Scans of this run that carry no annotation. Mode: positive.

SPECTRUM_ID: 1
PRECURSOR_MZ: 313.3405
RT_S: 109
m/z | Int.
---: | ---:
123.056 | 69
127.147 | 30
137.098 | 38
145.081 | 18
150.928 | 24
170.022 | 20
176.990 | 17
188.209 | 36
237.033 | 30
239.183 | 15
257.230 | 100
295.053 | 22
296.040 | 84
296.320 | 36

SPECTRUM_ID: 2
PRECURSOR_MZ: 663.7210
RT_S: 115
m/z | Int.
---: | ---:
447.852 | 4
450.026 | 4
495.189 | 33
496.026 | 21
551.263 | 100
552.309 | 33
570.897 | 4
606.648 | 6
607.289 | 99
608.329 | 30
645.194 | 6
647.265 | 5
650.147 | 4
654.741 | 8

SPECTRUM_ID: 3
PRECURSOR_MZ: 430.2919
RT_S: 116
m/z | Int.
---: | ---:
180.839 | 7
270.897 | 7
310.003 | 24
311.099 | 13
316.961 | 7
384.850 | 7
385.106 | 6
404.752 | 8
407.836 | 6
412.075 | 100
413.079 | 38
419.865 | 7
421.305 | 7
425.180 | 9

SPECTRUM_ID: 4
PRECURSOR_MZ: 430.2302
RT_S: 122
m/z | Int.
---: | ---:
309.989 | 45
313.198 | 7
357.980 | 13
383.950 | 5
388.148 | 5
394.149 | 9
395.038 | 10
404.703 | 5
410.113 | 5
411.178 | 7
412.066 | 100
412.713 | 9
413.072 | 31
415.924 | 9

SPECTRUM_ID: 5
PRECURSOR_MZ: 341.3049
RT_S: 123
m/z | Int.
---: | ---:
110.991 | 29
122.865 | 26
123.119 | 8
137.145 | 13
172.990 | 21
187.022 | 100
198.927 | 10
205.928 | 42
236.897 | 13
239.801 | 13
281.084 | 10
284.990 | 34
321.960 | 27
323.272 | 17

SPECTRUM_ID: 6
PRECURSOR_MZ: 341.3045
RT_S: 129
m/z | Int.
---: | ---:
109.089 | 46
123.080 | 18
125.084 | 40
134.959 | 53
176.053 | 40
187.084 | 37
191.179 | 45
235.834 | 23
240.834 | 37
285.068 | 100
294.836 | 62
296.054 | 22
321.958 | 19
323.366 | 89

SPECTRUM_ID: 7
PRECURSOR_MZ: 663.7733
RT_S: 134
m/z | Int.
---: | ---:
333.803 | 4
454.679 | 5
495.223 | 15
496.209 | 13
551.262 | 77
552.217 | 23
606.491 | 4
607.300 | 100
608.287 | 25
613.977 | 3
620.180 | 3
637.521 | 4
641.116 | 3
646.522 | 6

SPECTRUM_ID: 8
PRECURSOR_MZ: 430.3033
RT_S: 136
m/z | Int.
---: | ---:
141.990 | 13
271.085 | 8
310.066 | 29
313.184 | 12
340.303 | 17
384.946 | 15
392.055 | 8
394.112 | 8
402.037 | 15
411.029 | 11
411.761 | 12
412.098 | 100
412.876 | 8
413.104 | 9

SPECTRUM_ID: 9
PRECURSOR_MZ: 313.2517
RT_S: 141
m/z | Int.
---: | ---:
109.089 | 37
110.147 | 37
120.990 | 15
123.053 | 19
171.954 | 4
201.051 | 8
239.272 | 27
240.017 | 100
294.272 | 17
296.180 | 89

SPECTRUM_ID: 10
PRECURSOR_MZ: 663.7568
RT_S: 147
m/z | Int.
---: | ---:
335.974 | 8
357.975 | 7
495.112 | 34
496.142 | 18
549.241 | 10
551.321 | 83
552.214 | 45
568.147 | 6
587.932 | 5
607.327 | 100
608.270 | 46
628.210 | 9
634.116 | 9
647.366 | 7

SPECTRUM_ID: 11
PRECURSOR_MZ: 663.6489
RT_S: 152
m/z | Int.
---: | ---:
449.054 | 7
495.102 | 57
496.072 | 24
521.492 | 8
540.590 | 7
551.154 | 100
551.547 | 17
552.236 | 55
601.209 | 8
607.361 | 96
608.327 | 29
617.003 | 9
636.647 | 8
645.674 | 8

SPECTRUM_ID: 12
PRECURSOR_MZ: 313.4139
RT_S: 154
m/z | Int.
---: | ---:
108.990 | 38
118.110 | 19
123.144 | 33
135.084 | 68
159.083 | 13
178.081 | 62
227.115 | 38
239.930 | 35
242.928 | 10
255.302 | 22
257.022 | 29
258.178 | 48
265.804 | 44
296.002 | 100

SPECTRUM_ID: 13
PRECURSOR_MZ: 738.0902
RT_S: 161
m/z | Int.
---: | ---:
421.700 | 8
465.877 | 100
466.869 | 14
467.123 | 9
507.885 | 9
509.531 | 8
509.879 | 9
510.999 | 11
511.675 | 6
574.838 | 9
608.678 | 7
710.721 | 9
717.951 | 6
718.876 | 8

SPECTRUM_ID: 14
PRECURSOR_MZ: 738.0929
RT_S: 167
m/z | Int.
---: | ---:
491.897 | 45
492.747 | 63
494.887 | 61
500.853 | 74
507.996 | 39
508.804 | 49
514.428 | 70
539.738 | 62
539.958 | 100
540.797 | 83
634.584 | 53
702.116 | 43
720.240 | 69
720.854 | 41

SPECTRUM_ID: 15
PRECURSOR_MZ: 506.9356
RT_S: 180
m/z | Int.
---: | ---:
249.178 | 50
363.033 | 68
371.929 | 49
430.772 | 69
434.652 | 100
441.116 | 37
451.869 | 59
460.709 | 62
461.432 | 32
470.056 | 41
487.959 | 65
489.835 | 31
490.241 | 55
499.678 | 39

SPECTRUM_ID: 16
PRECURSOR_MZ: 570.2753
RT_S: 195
m/z | Int.
---: | ---:
325.815 | 7
462.931 | 26
463.896 | 7
489.878 | 7
505.924 | 13
507.310 | 13
507.856 | 54
508.852 | 13
533.869 | 39
534.889 | 19
549.926 | 10
550.956 | 7
551.911 | 100
552.922 | 10

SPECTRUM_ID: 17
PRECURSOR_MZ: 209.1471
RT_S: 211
m/z | Int.
---: | ---:
122.017 | 5
148.973 | 24
166.491 | 6
167.002 | 100
170.398 | 7

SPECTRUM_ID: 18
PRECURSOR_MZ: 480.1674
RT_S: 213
m/z | Int.
---: | ---:
167.057 | 100
168.016 | 14
208.892 | 62
227.003 | 16
250.972 | 17
357.874 | 17
366.374 | 19
433.849 | 81
434.832 | 31
453.756 | 16
460.914 | 17
462.928 | 38
470.921 | 29
471.931 | 35

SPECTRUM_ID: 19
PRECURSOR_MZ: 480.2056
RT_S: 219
m/z | Int.
---: | ---:
190.772 | 42
235.897 | 26
253.859 | 58
367.897 | 40
386.866 | 25
414.906 | 95
429.962 | 24
433.767 | 27
447.973 | 25
460.003 | 41
460.799 | 31
461.052 | 100
462.105 | 37
463.003 | 39

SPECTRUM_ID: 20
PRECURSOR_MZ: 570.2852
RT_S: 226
m/z | Int.
---: | ---:
324.772 | 14
462.907 | 30
463.876 | 10
504.961 | 14
506.933 | 23
521.930 | 17
532.871 | 18
533.894 | 33
534.924 | 14
537.901 | 11
550.202 | 16
551.498 | 15
551.960 | 100
552.821 | 11

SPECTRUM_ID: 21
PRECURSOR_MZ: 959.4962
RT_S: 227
m/z | Int.
---: | ---:
489.036 | 66
490.166 | 57
490.996 | 100
491.169 | 48
492.149 | 62
506.987 | 40
731.190 | 35
736.929 | 37
739.710 | 47
818.829 | 43
835.741 | 37
884.080 | 39
895.365 | 36
934.616 | 35

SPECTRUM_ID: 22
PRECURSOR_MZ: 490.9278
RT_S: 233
m/z | Int.
---: | ---:
383.026 | 3
399.914 | 4
401.026 | 45
401.987 | 16
403.035 | 10
419.014 | 42
420.019 | 10
431.001 | 4
441.001 | 32
442.049 | 12
447.041 | 4
471.067 | 100
472.059 | 23
473.022 | 10

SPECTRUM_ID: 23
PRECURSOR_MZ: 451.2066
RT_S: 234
m/z | Int.
---: | ---:
213.016 | 7
238.967 | 7
275.134 | 10
279.078 | 7
289.028 | 8
290.925 | 7
388.940 | 8
397.042 | 7
415.037 | 23
416.072 | 7
431.056 | 10
431.867 | 10
433.055 | 100
434.019 | 25

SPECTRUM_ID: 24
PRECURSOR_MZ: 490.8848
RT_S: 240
m/z | Int.
---: | ---:
282.179 | 28
362.897 | 23
400.938 | 86
401.915 | 44
402.901 | 66
417.149 | 37
419.053 | 100
442.053 | 45
443.960 | 24
447.031 | 45
471.041 | 97
472.089 | 54
473.099 | 45
474.043 | 38

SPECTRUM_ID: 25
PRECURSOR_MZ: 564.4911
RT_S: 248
m/z | Int.
---: | ---:
307.889 | 28
353.015 | 35
421.428 | 28
472.929 | 40
500.060 | 33
500.743 | 27
519.017 | 30
523.867 | 24
527.106 | 31
544.059 | 39
545.093 | 49
546.178 | 29
547.153 | 100
548.194 | 24

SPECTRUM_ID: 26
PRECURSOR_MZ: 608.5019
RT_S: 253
m/z | Int.
---: | ---:
394.009 | 23
452.553 | 12
479.053 | 16
495.169 | 13
513.991 | 12
547.026 | 11
547.741 | 19
562.837 | 14
572.965 | 13
573.399 | 13
588.366 | 12
590.138 | 12
591.182 | 100
592.219 | 23

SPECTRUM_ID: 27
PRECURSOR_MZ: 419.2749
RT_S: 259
m/z | Int.
---: | ---:
254.975 | 9
270.996 | 10
273.039 | 18
287.044 | 8
347.039 | 12
353.054 | 13
365.087 | 56
371.100 | 100
372.159 | 15
383.083 | 93
384.135 | 21
389.075 | 90
390.069 | 18
401.064 | 55

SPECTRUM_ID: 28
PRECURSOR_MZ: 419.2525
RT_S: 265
m/z | Int.
---: | ---:
267.088 | 18
290.958 | 17
347.067 | 18
365.045 | 64
366.039 | 18
371.071 | 83
372.045 | 21
383.102 | 100
384.103 | 30
389.063 | 87
399.074 | 61
400.066 | 16
401.113 | 67
402.140 | 16

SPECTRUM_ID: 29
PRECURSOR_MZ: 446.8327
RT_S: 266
m/z | Int.
---: | ---:
219.926 | 9
222.016 | 9
234.938 | 100
235.969 | 8
256.979 | 12
261.115 | 9
288.732 | 7
325.084 | 8
358.084 | 8
366.928 | 10
409.099 | 9
427.961 | 13
428.942 | 20
429.966 | 10

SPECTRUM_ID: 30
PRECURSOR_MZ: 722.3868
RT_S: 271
m/z | Int.
---: | ---:
414.145 | 5
558.217 | 3
574.300 | 3
576.271 | 13
577.330 | 5
704.439 | 100
705.406 | 50
706.413 | 7
720.404 | 6

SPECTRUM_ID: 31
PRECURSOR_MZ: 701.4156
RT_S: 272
m/z | Int.
---: | ---:
414.890 | 28
475.229 | 38
489.082 | 61
520.187 | 32
521.031 | 39
522.089 | 100
536.836 | 27
569.058 | 35
653.842 | 31
655.134 | 28
681.087 | 28
682.247 | 41
684.196 | 34
701.406 | 60

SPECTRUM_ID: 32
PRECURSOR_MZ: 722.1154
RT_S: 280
m/z | Int.
---: | ---:
394.198 | 5
412.143 | 13
413.186 | 7
414.173 | 37
415.123 | 5
574.289 | 39
575.278 | 17
576.289 | 100
577.335 | 29
701.372 | 10
702.397 | 11
704.404 | 13
705.364 | 5
720.374 | 34

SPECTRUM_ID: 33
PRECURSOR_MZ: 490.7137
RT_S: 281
m/z | Int.
---: | ---:
374.974 | 58
384.959 | 22
401.899 | 30
428.994 | 40
430.008 | 23
432.045 | 34
442.943 | 24
447.020 | 38
454.970 | 40
459.099 | 24
471.101 | 100
472.012 | 59
473.030 | 67
474.085 | 25

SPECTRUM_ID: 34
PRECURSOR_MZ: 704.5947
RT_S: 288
m/z | Int.
---: | ---:
378.151 | 6
396.114 | 31
397.161 | 11
558.285 | 100
559.268 | 37
560.327 | 5
668.118 | 4
684.072 | 4

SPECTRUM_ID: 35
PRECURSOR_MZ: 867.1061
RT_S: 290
m/z | Int.
---: | ---:
380.107 | 5
394.150 | 6
412.121 | 30
413.177 | 10
414.175 | 5
574.350 | 3
720.452 | 100
721.435 | 40
722.379 | 47
723.450 | 6
850.462 | 18

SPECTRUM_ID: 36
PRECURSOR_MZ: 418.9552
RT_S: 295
m/z | Int.
---: | ---:
175.014 | 11
203.039 | 18
211.048 | 9
239.124 | 9
263.043 | 9
293.035 | 12
311.041 | 18
347.042 | 100
348.082 | 11
365.075 | 16
383.046 | 32
389.113 | 27
399.075 | 15
401.045 | 59

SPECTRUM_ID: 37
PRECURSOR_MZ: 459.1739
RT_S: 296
m/z | Int.
---: | ---:
227.010 | 19
365.053 | 14
401.024 | 30
411.018 | 100
411.191 | 27
412.041 | 35
412.968 | 15
426.993 | 99
427.994 | 24
429.141 | 14
439.040 | 33
440.029 | 16
441.005 | 58
441.986 | 34

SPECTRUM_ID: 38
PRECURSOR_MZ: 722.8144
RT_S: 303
m/z | Int.
---: | ---:
378.160 | 40
379.126 | 13
396.179 | 26
398.195 | 10
414.164 | 44
415.154 | 7
558.279 | 7
576.302 | 100
577.278 | 31
578.295 | 10
704.398 | 96
705.410 | 40
706.401 | 7
720.379 | 8

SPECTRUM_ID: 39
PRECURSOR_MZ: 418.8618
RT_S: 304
m/z | Int.
---: | ---:
223.045 | 7
258.106 | 19
347.082 | 11
353.101 | 8
365.042 | 7
370.132 | 31
371.135 | 13
382.091 | 24
383.073 | 17
388.100 | 17
389.084 | 9
399.100 | 17
400.119 | 100
401.082 | 36

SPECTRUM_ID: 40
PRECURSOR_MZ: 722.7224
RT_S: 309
m/z | Int.
---: | ---:
378.276 | 9
394.116 | 20
396.079 | 12
398.196 | 8
412.151 | 14
414.202 | 39
415.138 | 8
574.289 | 18
575.375 | 8
576.283 | 100
577.291 | 35
704.400 | 67
705.418 | 27
720.382 | 27

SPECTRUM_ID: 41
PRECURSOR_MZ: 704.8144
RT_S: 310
m/z | Int.
---: | ---:
364.150 | 41
365.115 | 13
378.179 | 7
379.207 | 16
380.134 | 12
396.184 | 28
397.182 | 7
398.173 | 8
558.286 | 100
559.278 | 38
560.265 | 43
685.951 | 5
688.311 | 14
702.404 | 7

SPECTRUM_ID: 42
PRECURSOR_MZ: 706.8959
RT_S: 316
m/z | Int.
---: | ---:
380.148 | 6
398.205 | 33
399.229 | 8
560.288 | 100
561.282 | 38
562.299 | 7

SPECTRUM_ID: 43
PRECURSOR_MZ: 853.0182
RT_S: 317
m/z | Int.
---: | ---:
398.179 | 27
399.196 | 7
560.324 | 4
706.452 | 100
707.383 | 46
708.384 | 9

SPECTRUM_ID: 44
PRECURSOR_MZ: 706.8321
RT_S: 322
m/z | Int.
---: | ---:
380.143 | 5
398.165 | 30
399.135 | 6
558.285 | 5
560.289 | 100
561.282 | 31
562.280 | 9
704.476 | 15

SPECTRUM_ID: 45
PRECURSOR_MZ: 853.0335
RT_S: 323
m/z | Int.
---: | ---:
398.185 | 18
399.254 | 6
560.287 | 4
706.430 | 100
707.471 | 38
708.430 | 12

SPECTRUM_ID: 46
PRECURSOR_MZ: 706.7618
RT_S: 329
m/z | Int.
---: | ---:
380.194 | 5
398.186 | 30
399.172 | 7
560.318 | 100
561.285 | 33
562.290 | 9
704.432 | 5

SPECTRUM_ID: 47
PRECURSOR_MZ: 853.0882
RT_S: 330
m/z | Int.
---: | ---:
398.186 | 21
399.181 | 7
560.301 | 5
706.451 | 100
707.396 | 50
708.410 | 10
850.491 | 4

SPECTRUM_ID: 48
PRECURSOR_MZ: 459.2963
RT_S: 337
m/z | Int.
---: | ---:
288.983 | 13
297.085 | 11
366.044 | 13
371.019 | 41
397.041 | 32
413.067 | 33
423.051 | 12
423.900 | 13
427.057 | 14
429.108 | 12
439.016 | 46
440.064 | 16
441.051 | 100
442.070 | 41

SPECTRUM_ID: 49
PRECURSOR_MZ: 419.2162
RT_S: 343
m/z | Int.
---: | ---:
239.050 | 8
241.079 | 13
257.056 | 8
267.024 | 9
287.063 | 7
325.062 | 8
347.095 | 7
365.075 | 22
381.070 | 8
383.081 | 62
384.082 | 16
399.099 | 13
401.078 | 100
402.042 | 21

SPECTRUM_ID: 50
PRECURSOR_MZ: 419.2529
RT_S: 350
m/z | Int.
---: | ---:
239.068 | 8
241.077 | 9
255.037 | 10
261.085 | 14
267.062 | 14
269.052 | 11
287.066 | 10
313.109 | 11
365.085 | 18
383.095 | 52
384.110 | 10
399.071 | 12
401.055 | 100
402.039 | 18

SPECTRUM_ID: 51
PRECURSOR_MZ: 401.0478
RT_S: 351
m/z | Int.
---: | ---:
239.019 | 7
257.036 | 8
259.063 | 7
267.067 | 16
285.094 | 6
287.087 | 6
307.018 | 7
347.090 | 11
353.052 | 9
365.087 | 26
371.066 | 13
381.043 | 14
383.054 | 100
383.997 | 8

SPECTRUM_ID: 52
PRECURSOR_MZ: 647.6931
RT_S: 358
m/z | Int.
---: | ---:
500.249 | 10
557.270 | 30
558.285 | 12
575.293 | 10
585.282 | 20
586.275 | 10
601.344 | 21
603.290 | 100
604.267 | 31
605.268 | 8
611.286 | 11
619.326 | 21
629.303 | 98
630.276 | 33

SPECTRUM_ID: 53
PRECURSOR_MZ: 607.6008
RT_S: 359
m/z | Int.
---: | ---:
393.097 | 6
476.132 | 13
477.153 | 5
571.220 | 4
579.299 | 3
589.281 | 100
590.215 | 28

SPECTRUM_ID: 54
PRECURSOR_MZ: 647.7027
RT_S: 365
m/z | Int.
---: | ---:
500.145 | 8
557.260 | 28
558.331 | 8
575.280 | 8
585.267 | 20
586.216 | 6
601.344 | 17
603.282 | 100
604.264 | 30
611.361 | 8
619.311 | 18
629.310 | 94
630.258 | 30
631.261 | 10

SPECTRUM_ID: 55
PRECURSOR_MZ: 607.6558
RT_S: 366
m/z | Int.
---: | ---:
322.001 | 3
393.015 | 4
476.121 | 12
477.149 | 4
571.276 | 3
589.277 | 100
590.246 | 33

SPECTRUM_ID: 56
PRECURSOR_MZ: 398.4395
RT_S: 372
m/z | Int.
---: | ---:
117.042 | 19
129.029 | 27
143.032 | 28
157.088 | 54
159.067 | 20
170.996 | 19
204.164 | 19
211.165 | 23
224.947 | 19
253.057 | 38
327.171 | 100
381.150 | 22
382.138 | 26
383.168 | 46

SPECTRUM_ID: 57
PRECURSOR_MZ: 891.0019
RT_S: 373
m/z | Int.
---: | ---:
331.973 | 8
338.019 | 7
423.993 | 9
425.991 | 21
442.025 | 25
443.005 | 14
444.026 | 34
472.068 | 12
474.018 | 100
475.016 | 18
812.411 | 9
830.397 | 9
860.368 | 88
861.353 | 36

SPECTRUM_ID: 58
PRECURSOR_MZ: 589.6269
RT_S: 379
m/z | Int.
---: | ---:
181.051 | 13
196.988 | 4
209.030 | 18
268.026 | 9
294.003 | 6
321.163 | 4
322.024 | 100
322.997 | 14
380.987 | 18
381.976 | 4
393.016 | 69
393.788 | 5
394.051 | 5
476.055 | 5

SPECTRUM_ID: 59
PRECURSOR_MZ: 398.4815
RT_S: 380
m/z | Int.
---: | ---:
157.019 | 40
159.124 | 15
210.022 | 18
215.027 | 18
224.923 | 16
237.043 | 18
252.995 | 22
291.006 | 22
309.042 | 16
327.050 | 21
333.984 | 42
334.236 | 17
362.867 | 16
381.037 | 100

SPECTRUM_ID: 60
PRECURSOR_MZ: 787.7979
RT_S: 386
m/z | Int.
---: | ---:
241.016 | 12
349.094 | 18
355.105 | 11
365.123 | 10
367.085 | 28
369.031 | 11
385.068 | 100
386.074 | 14
403.119 | 9
715.421 | 10
733.534 | 10
751.495 | 27
769.505 | 44
770.451 | 15

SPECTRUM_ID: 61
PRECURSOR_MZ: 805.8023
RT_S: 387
m/z | Int.
---: | ---:
260.975 | 20
307.152 | 16
367.087 | 32
368.038 | 13
369.137 | 19
385.107 | 99
401.069 | 27
403.065 | 59
418.989 | 15
733.537 | 15
751.477 | 31
769.507 | 40
787.552 | 100
788.525 | 26

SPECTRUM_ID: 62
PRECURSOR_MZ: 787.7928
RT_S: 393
m/z | Int.
---: | ---:
349.116 | 18
365.149 | 35
367.099 | 53
369.111 | 14
383.042 | 46
385.085 | 99
401.086 | 18
733.445 | 23
749.442 | 21
751.440 | 63
752.569 | 13
767.442 | 60
769.505 | 100
770.555 | 31

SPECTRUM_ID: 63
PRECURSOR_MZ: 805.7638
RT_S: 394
m/z | Int.
---: | ---:
349.079 | 21
365.076 | 27
367.126 | 31
383.086 | 47
385.083 | 100
386.085 | 28
401.113 | 37
403.096 | 32
751.508 | 21
767.486 | 38
769.482 | 26
785.483 | 77
786.432 | 29
787.467 | 63

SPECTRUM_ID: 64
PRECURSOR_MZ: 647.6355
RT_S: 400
m/z | Int.
---: | ---:
500.204 | 10
557.287 | 24
575.296 | 9
585.249 | 14
601.352 | 16
602.362 | 7
603.277 | 100
604.290 | 37
605.307 | 7
611.266 | 9
619.341 | 13
620.309 | 7
629.309 | 72
630.279 | 19

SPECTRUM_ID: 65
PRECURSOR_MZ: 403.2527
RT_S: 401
m/z | Int.
---: | ---:
223.060 | 9
241.089 | 21
259.039 | 12
271.078 | 9
337.025 | 8
339.161 | 11
349.079 | 19
355.101 | 16
357.133 | 9
367.081 | 78
383.081 | 30
384.086 | 15
385.059 | 100
386.120 | 17

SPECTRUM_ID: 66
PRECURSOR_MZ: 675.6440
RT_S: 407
m/z | Int.
---: | ---:
528.225 | 7
585.313 | 28
586.290 | 9
603.317 | 7
613.306 | 12
629.358 | 17
630.351 | 8
631.322 | 100
632.308 | 33
633.281 | 8
639.319 | 8
647.451 | 18
657.355 | 78
658.327 | 27

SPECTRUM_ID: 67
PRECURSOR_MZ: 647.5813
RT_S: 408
m/z | Int.
---: | ---:
500.255 | 9
557.255 | 31
558.290 | 9
583.292 | 6
585.274 | 26
601.363 | 20
603.285 | 100
604.282 | 30
611.274 | 7
617.353 | 8
619.295 | 14
627.282 | 10
629.286 | 81
630.280 | 26

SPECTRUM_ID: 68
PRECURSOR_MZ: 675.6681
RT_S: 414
m/z | Int.
---: | ---:
528.291 | 8
585.334 | 23
603.323 | 11
613.350 | 18
629.356 | 27
630.370 | 8
631.344 | 100
632.300 | 29
633.309 | 7
639.310 | 8
647.391 | 24
648.363 | 7
657.340 | 80
658.320 | 32

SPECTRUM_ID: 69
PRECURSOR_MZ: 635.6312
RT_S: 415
m/z | Int.
---: | ---:
322.029 | 5
421.058 | 18
422.077 | 5
617.316 | 100
618.259 | 27

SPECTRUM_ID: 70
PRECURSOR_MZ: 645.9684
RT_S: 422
m/z | Int.
---: | ---:
504.226 | 42
505.288 | 12
514.215 | 15
528.264 | 15
599.311 | 42
600.300 | 18
601.300 | 15
603.296 | 48
617.340 | 100
618.321 | 41
619.352 | 13
627.291 | 47
628.328 | 16
629.281 | 30

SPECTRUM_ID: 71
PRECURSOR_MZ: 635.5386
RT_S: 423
m/z | Int.
---: | ---:
322.043 | 4
421.063 | 12
617.320 | 100
618.291 | 15

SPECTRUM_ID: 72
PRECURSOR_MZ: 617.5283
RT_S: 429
m/z | Int.
---: | ---:
181.014 | 6
209.001 | 14
210.041 | 5
294.077 | 5
296.033 | 9
321.673 | 13
322.015 | 96
323.043 | 12
393.080 | 39
394.056 | 8
409.071 | 17
421.039 | 100
421.995 | 11
599.275 | 6

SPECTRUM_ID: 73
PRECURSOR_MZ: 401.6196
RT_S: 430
m/z | Int.
---: | ---:
223.012 | 11
225.050 | 7
239.017 | 9
240.970 | 14
243.036 | 9
259.094 | 11
267.089 | 10
269.029 | 7
311.096 | 7
331.057 | 9
353.141 | 8
365.106 | 22
383.051 | 100
384.073 | 25

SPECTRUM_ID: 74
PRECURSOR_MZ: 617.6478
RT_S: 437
m/z | Int.
---: | ---:
181.033 | 9
209.017 | 18
210.087 | 6
294.016 | 6
296.019 | 11
322.045 | 100
322.977 | 18
393.096 | 28
394.062 | 8
409.104 | 14
420.510 | 7
421.050 | 96
421.997 | 12
598.233 | 7

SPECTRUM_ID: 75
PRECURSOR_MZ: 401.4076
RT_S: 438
m/z | Int.
---: | ---:
225.052 | 8
231.075 | 8
241.035 | 9
313.081 | 8
325.072 | 8
337.066 | 8
353.151 | 11
363.036 | 15
365.086 | 27
371.100 | 24
381.044 | 36
382.040 | 22
383.075 | 100
384.059 | 20

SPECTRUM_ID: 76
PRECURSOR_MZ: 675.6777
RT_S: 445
m/z | Int.
---: | ---:
528.303 | 11
585.313 | 24
586.387 | 9
603.396 | 8
611.306 | 6
613.329 | 15
629.365 | 14
631.324 | 100
632.330 | 27
639.391 | 9
647.368 | 15
657.335 | 72
658.296 | 25
659.346 | 7

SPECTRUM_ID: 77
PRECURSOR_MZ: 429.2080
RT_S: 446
m/z | Int.
---: | ---:
195.011 | 12
240.021 | 9
246.899 | 11
311.008 | 10
328.021 | 19
356.111 | 13
391.995 | 15
392.997 | 10
394.158 | 23
409.078 | 54
410.096 | 66
411.059 | 44
411.212 | 9
412.110 | 100

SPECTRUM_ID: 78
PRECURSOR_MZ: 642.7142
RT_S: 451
m/z | Int.
---: | ---:
314.127 | 16
445.125 | 4
556.191 | 24
557.201 | 8
574.220 | 100
575.168 | 26
624.310 | 49
625.302 | 20

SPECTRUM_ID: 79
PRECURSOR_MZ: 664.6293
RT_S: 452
m/z | Int.
---: | ---:
309.882 | 5
350.970 | 3
352.942 | 3
420.992 | 6
466.993 | 4
485.051 | 26
486.081 | 5
535.130 | 5
553.188 | 100
554.154 | 29
596.256 | 17
597.232 | 5

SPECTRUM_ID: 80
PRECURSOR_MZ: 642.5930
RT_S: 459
m/z | Int.
---: | ---:
312.071 | 16
314.106 | 20
451.157 | 8
554.214 | 18
556.200 | 19
557.230 | 9
572.185 | 86
573.216 | 29
574.208 | 100
575.205 | 24
622.290 | 64
623.281 | 27
624.277 | 86
625.256 | 30

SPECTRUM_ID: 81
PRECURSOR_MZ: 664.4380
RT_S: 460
m/z | Int.
---: | ---:
309.959 | 7
410.016 | 7
421.030 | 11
483.079 | 17
485.066 | 20
535.124 | 6
551.202 | 76
552.184 | 20
553.170 | 100
554.214 | 34
594.187 | 19
596.239 | 14
644.211 | 12
645.275 | 11

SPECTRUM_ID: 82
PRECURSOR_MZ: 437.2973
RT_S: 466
m/z | Int.
---: | ---:
167.053 | 6
213.929 | 6
287.097 | 14
302.945 | 100
303.979 | 22
348.022 | 6
376.084 | 7
377.130 | 15
391.952 | 10
399.021 | 8
416.968 | 15
417.116 | 8
419.011 | 13
420.092 | 10

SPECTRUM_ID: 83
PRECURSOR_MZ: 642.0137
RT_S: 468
m/z | Int.
---: | ---:
269.970 | 11
314.104 | 25
444.894 | 18
448.084 | 10
461.049 | 11
471.130 | 13
556.237 | 36
572.179 | 45
574.220 | 100
575.062 | 16
622.350 | 48
623.306 | 33
624.294 | 80
625.264 | 24

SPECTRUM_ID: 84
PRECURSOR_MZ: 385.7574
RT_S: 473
m/z | Int.
---: | ---:
223.013 | 10
225.084 | 9
227.104 | 8
235.090 | 9
239.039 | 8
241.044 | 14
253.058 | 13
255.081 | 14
259.053 | 11
271.011 | 8
349.055 | 12
351.102 | 9
367.073 | 100
368.092 | 20

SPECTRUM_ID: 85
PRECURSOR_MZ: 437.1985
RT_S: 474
m/z | Int.
---: | ---:
249.083 | 16
302.957 | 100
303.975 | 30
331.101 | 13
347.120 | 32
365.102 | 17
383.084 | 44
389.977 | 22
391.945 | 35
407.081 | 16
417.061 | 33
418.111 | 40
419.131 | 51
420.133 | 42

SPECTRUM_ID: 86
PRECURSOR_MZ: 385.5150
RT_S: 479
m/z | Int.
---: | ---:
225.049 | 12
229.087 | 12
241.026 | 20
243.062 | 12
255.050 | 19
257.016 | 13
258.994 | 19
273.070 | 12
347.088 | 19
349.115 | 18
365.094 | 67
366.143 | 37
367.082 | 100
368.053 | 13

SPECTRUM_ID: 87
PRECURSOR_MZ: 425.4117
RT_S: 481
m/z | Int.
---: | ---:
267.004 | 14
279.067 | 12
283.029 | 12
295.042 | 21
313.042 | 49
323.013 | 24
341.077 | 48
342.043 | 13
365.131 | 14
389.114 | 24
397.133 | 15
405.074 | 13
407.068 | 100
408.062 | 23

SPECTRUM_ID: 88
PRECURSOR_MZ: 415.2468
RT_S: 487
m/z | Int.
---: | ---:
117.057 | 6
119.086 | 100
120.014 | 11
126.979 | 5
133.025 | 11
246.934 | 5
276.963 | 12
278.941 | 7
294.969 | 24
396.968 | 13
397.955 | 5

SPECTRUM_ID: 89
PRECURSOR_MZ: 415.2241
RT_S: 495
m/z | Int.
---: | ---:
119.057 | 100
120.067 | 13
126.934 | 7
132.949 | 14
246.938 | 5
247.862 | 5
258.952 | 4
276.926 | 13
278.986 | 6
294.974 | 22
396.155 | 7
397.019 | 16

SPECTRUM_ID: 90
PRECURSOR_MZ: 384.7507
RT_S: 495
m/z | Int.
---: | ---:
223.046 | 19
225.062 | 18
241.051 | 29
243.093 | 19
248.986 | 18
253.053 | 27
255.025 | 17
267.059 | 31
271.075 | 16
337.074 | 17
349.114 | 21
365.082 | 56
366.045 | 19
367.072 | 100

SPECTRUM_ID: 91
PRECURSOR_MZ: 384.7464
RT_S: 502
m/z | Int.
---: | ---:
223.086 | 17
225.091 | 13
239.023 | 15
241.058 | 22
249.073 | 14
255.036 | 18
267.062 | 26
271.022 | 15
309.082 | 14
349.123 | 24
355.071 | 17
365.108 | 61
366.108 | 14
367.082 | 100

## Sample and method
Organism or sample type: Fungi
Acquired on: amaZon X
Preparation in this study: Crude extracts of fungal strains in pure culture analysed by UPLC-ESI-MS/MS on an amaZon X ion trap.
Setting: root endosphere isolate
Method: UPLC-ESI-MS/MS, amaZon X
Material: crude extract of pure fungal culture
Dataset: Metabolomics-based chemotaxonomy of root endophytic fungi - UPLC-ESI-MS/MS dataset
